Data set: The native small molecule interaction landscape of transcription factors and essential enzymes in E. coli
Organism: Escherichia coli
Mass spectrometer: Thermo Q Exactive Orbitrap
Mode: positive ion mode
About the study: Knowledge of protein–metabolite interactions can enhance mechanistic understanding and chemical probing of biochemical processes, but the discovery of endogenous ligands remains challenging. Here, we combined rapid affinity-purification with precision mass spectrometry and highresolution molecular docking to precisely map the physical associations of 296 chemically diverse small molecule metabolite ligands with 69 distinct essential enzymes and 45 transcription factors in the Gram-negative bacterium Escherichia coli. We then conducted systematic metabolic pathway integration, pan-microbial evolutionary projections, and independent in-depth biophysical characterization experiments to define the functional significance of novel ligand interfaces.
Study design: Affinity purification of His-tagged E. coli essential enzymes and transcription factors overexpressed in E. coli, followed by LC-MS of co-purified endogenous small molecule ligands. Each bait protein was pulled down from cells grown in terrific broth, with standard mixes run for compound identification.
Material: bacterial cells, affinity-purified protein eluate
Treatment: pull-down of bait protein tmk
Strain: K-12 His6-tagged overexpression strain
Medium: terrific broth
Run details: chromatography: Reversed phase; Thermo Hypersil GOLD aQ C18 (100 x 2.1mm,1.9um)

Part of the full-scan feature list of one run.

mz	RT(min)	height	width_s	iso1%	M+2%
202.216	1.83	4.5e4	17	-	-
139.987	1.83	4.1e4	15	-	-
165.136	1.83	3.7e4	14	-	-
260.886	1.85	6.3e4	65	-	-
224.257	1.85	3.4e4	10	-	-
118.259	1.88	3.3e4	38	-	-
327.855	1.94	6.3e4	15	-	-
241.231	1.94	4.1e4	6	-	-
121.130	1.96	2.6e4	8	-	-
146.925	2.02	6.7e4	26	-	-
235.335	2.05	9.1e4	46	-	-
222.889	2.07	3.5e4	28	-	-
396.848	2.09	5.9e4	17	-	-
462.819	2.09	3.4e4	10	-	-
1059.324	2.09	2.6e4	9	-	-
154.922	2.11	8.7e4	40	-	-
356.855	2.11	7.5e4	42	-	-
222.962	2.11	4.7e4	19	-	-
156.918	2.11	3.5e4	13	-	-
220.894	2.13	8.0e4	33	-	-
669.923	2.13	6.3e4	23	-	-
202.083	2.13	4.1e4	24	-	-
498.793	2.13	3.4e4	24	-	-
302.034	2.15	6.6e4	46	-	-
293.243	2.15	4.5e4	8	-	-
334.873	2.15	4.4e4	10	-	-
353.207	2.22	4.2e4	12	-	-
241.231	2.22	4.1e4	6	-	-
327.855	2.22	3.4e4	8	-	-
117.986	2.22	2.8e4	21	-	-
126.127	2.28	9.5e4	70	-	-
221.891	2.28	8.5e4	38	-	-
329.246	2.28	3.6e4	10	-	-
283.055	2.28	3.5e4	9	-	-
217.084	2.30	5.4e4	31	-	-
139.987	2.30	4.8e4	45	-	-
180.901	2.30	3.6e4	23	-	-
261.883	2.32	5.7e4	55	-	-
115.964	2.37	9.1e4	32	-	-
235.140	2.37	7.9e4	22	-	-
